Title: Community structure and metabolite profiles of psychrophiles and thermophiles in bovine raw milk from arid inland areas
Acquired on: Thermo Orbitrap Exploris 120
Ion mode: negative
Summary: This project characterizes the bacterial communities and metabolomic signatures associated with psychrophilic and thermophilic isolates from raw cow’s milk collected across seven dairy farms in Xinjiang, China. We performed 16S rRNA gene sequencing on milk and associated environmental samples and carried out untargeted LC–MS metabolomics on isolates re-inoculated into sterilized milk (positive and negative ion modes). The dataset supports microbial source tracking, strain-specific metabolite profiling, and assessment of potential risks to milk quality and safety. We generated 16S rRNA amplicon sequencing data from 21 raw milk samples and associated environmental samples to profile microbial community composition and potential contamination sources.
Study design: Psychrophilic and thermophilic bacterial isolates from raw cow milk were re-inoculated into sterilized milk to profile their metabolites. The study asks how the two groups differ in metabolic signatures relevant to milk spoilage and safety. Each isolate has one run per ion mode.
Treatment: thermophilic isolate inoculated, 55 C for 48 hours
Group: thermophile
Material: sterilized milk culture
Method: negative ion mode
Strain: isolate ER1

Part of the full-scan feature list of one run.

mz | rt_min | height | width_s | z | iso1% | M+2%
343.140 | 4.26 | 1.2e4 | 3 | - | - | -
114.935 | 4.26 | 5.3e4 | 2 | - | - | -
257.176 | 4.27 | 1.9e4 | 5 | - | - | -
236.096 | 4.28 | 9.5e4 | 2 | 1 | 8 | -
111.020 | 4.28 | 5.2e4 | 24 | - | - | -
339.229 | 4.28 | 1.5e5 | 2 | 1 | 21 | -
112.986 | 4.28 | 6.9e4 | 8 | - | - | -
221.082 | 4.28 | 3.2e4 | 3 | - | - | -
439.155 | 4.28 | 1.7e4 | 2 | - | - | -
356.020 | 4.28 | 1.5e4 | 6 | - | - | -
211.036 | 4.28 | 1.4e4 | 4 | - | - | -
117.929 | 4.29 | 1.4e5 | 5 | - | - | -
173.055 | 4.29 | 1.1e4 | 4 | - | - | -
141.921 | 4.29 | 1.0e4 | 8 | - | - | -
193.091 | 4.29 | 2.2e4 | 2 | - | - | -
654.200 | 4.29 | 1.2e4 | 2 | - | - | -
106.041 | 4.30 | 1.6e4 | 2 | - | - | -
230.986 | 4.30 | 4.2e4 | 3 | - | - | -
253.145 | 4.31 | 7.3e4 | 2 | 1 | 14 | -
294.983 | 4.31 | 2.6e4 | 3 | - | - | -
209.155 | 4.31 | 2.5e4 | 5 | - | - | -
370.144 | 4.31 | 1.2e4 | 2 | - | - | -
341.245 | 4.31 | 3.5e4 | 2 | 1 | 21 | -
282.077 | 4.31 | 2.0e4 | 2 | - | - | -
193.087 | 4.31 | 1.5e4 | 3 | - | - | -
336.048 | 4.32 | 1.1e4 | 8 | - | - | -
117.929 | 4.32 | 1.5e5 | 4 | - | - | -
191.035 | 4.33 | 1.1e4 | 3 | - | - | -
329.234 | 4.34 | 5.3e4 | 3 | 1 | 19 | -
194.924 | 4.34 | 1.3e4 | 5 | - | - | -
187.134 | 4.34 | 1.2e4 | 5 | - | - | -
134.895 | 4.35 | 1.7e5 | 3 | - | - | -
459.084 | 4.35 | 3.4e4 | 3 | - | - | -
390.875 | 4.35 | 1.1e4 | 17 | - | - | -
417.002 | 4.35 | 1.7e4 | 11 | - | - | -
386.970 | 4.36 | 1.3e5 | 26 | - | - | -
533.225 | 4.36 | 9.4e4 | 2 | 1 | 25 | -
327.182 | 4.36 | 1.4e4 | 2 | - | - | -
400.999 | 4.36 | 1.4e4 | 13 | - | - | -
194.924 | 4.36 | 1.4e4 | 3 | - | - | -
464.948 | 4.36 | 1.2e4 | 25 | - | - | -
424.989 | 4.36 | 1.1e4 | 19 | - | - | -
369.967 | 4.36 | 1.0e4 | 30 | - | - | -
535.068 | 4.36 | 3.8e4 | 2 | 1 | 42 | -
241.073 | 4.36 | 1.1e4 | 4 | - | - | -
462.099 | 4.36 | 1.1e4 | 6 | - | - | -
101.025 | 4.37 | 7.7e4 | 4 | - | - | -
114.935 | 4.37 | 4.4e4 | 3 | - | - | -
192.030 | 4.37 | 1.1e4 | 5 | - | - | -
303.145 | 4.38 | 4.5e4 | 2 | 1 | 11 | -
185.082 | 4.38 | 3.5e4 | 4 | - | - | -
464.302 | 4.38 | 1.5e4 | 2 | - | - | -
377.067 | 4.39 | 3.1e4 | 2 | 1 | 30 | -
157.087 | 4.39 | 1.1e4 | 24 | - | - | -
124.041 | 4.39 | 3.5e4 | 39 | - | - | -
285.207 | 4.39 | 3.1e4 | 3 | 1 | 18 | -
294.983 | 4.39 | 2.8e4 | 3 | - | - | -
101.025 | 4.40 | 7.3e4 | 2 | - | - | -
277.995 | 4.40 | 1.2e4 | 2 | - | - | -
289.041 | 4.41 | 4.1e4 | 25 | - | - | -
180.032 | 4.41 | 2.0e4 | 3 | - | - | -
227.165 | 4.41 | 1.3e4 | 4 | - | - | -
238.072 | 4.41 | 1.3e4 | 2 | - | - | -
106.041 | 4.41 | 2.2e4 | 3 | - | - | -
109.041 | 4.41 | 1.1e4 | 9 | - | - | -
101.025 | 4.42 | 8.1e4 | 6 | - | - | -
112.986 | 4.43 | 5.5e4 | 2 | - | - | -
514.285 | 4.43 | 3.2e4 | 2 | 1 | 31 | -
370.995 | 4.43 | 1.1e4 | 26 | - | - | -
185.118 | 4.45 | 1.1e4 | 8 | - | - | -
277.145 | 4.45 | 1.1e4 | 3 | - | - | -
233.021 | 4.45 | 1.1e4 | 2 | - | - | -
355.020 | 4.45 | 2.5e4 | 25 | - | - | -
257.140 | 4.45 | 1.4e4 | 2 | - | - | -
117.929 | 4.46 | 1.1e5 | 6 | - | - | -
100.934 | 4.46 | 6.6e4 | 2 | - | - | -
583.361 | 4.46 | 3.4e4 | 6 | 1 | 30 | -
201.150 | 4.46 | 1.4e4 | 2 | - | - | -
344.219 | 4.46 | 1.4e4 | 3 | - | - | -
194.897 | 4.46 | 1.3e4 | 6 | - | - | -
144.046 | 4.46 | 5.9e4 | 3 | - | - | -
404.980 | 4.46 | 3.6e4 | 24 | - | - | -
387.976 | 4.46 | 2.1e4 | 3 | - | - | -
225.150 | 4.46 | 2.0e4 | 3 | - | - | -
257.176 | 4.46 | 1.5e4 | 6 | - | - | -
194.924 | 4.46 | 1.5e4 | 4 | - | - | -
223.029 | 4.47 | 2.5e4 | 4 | - | - | -
351.040 | 4.47 | 2.0e4 | 23 | - | - | -
295.155 | 4.47 | 1.8e4 | 3 | - | - | -
211.047 | 4.47 | 1.4e4 | 11 | - | - | -
221.082 | 4.47 | 1.2e4 | 3 | - | - | -
163.040 | 4.47 | 1.0e4 | 18 | - | - | -
252.074 | 4.48 | 4.3e4 | 2 | - | - | -
388.968 | 4.48 | 2.5e4 | 23 | - | - | -
213.113 | 4.48 | 1.4e4 | 3 | - | - | -
211.134 | 4.49 | 1.9e4 | 3 | - | - | -
304.065 | 4.49 | 1.3e4 | 2 | - | - | -
350.040 | 4.49 | 1.0e5 | 25 | - | - | -
213.056 | 4.49 | 7.5e4 | 5 | 1 | 17 | -
288.044 | 4.49 | 6.8e4 | 26 | - | - | -
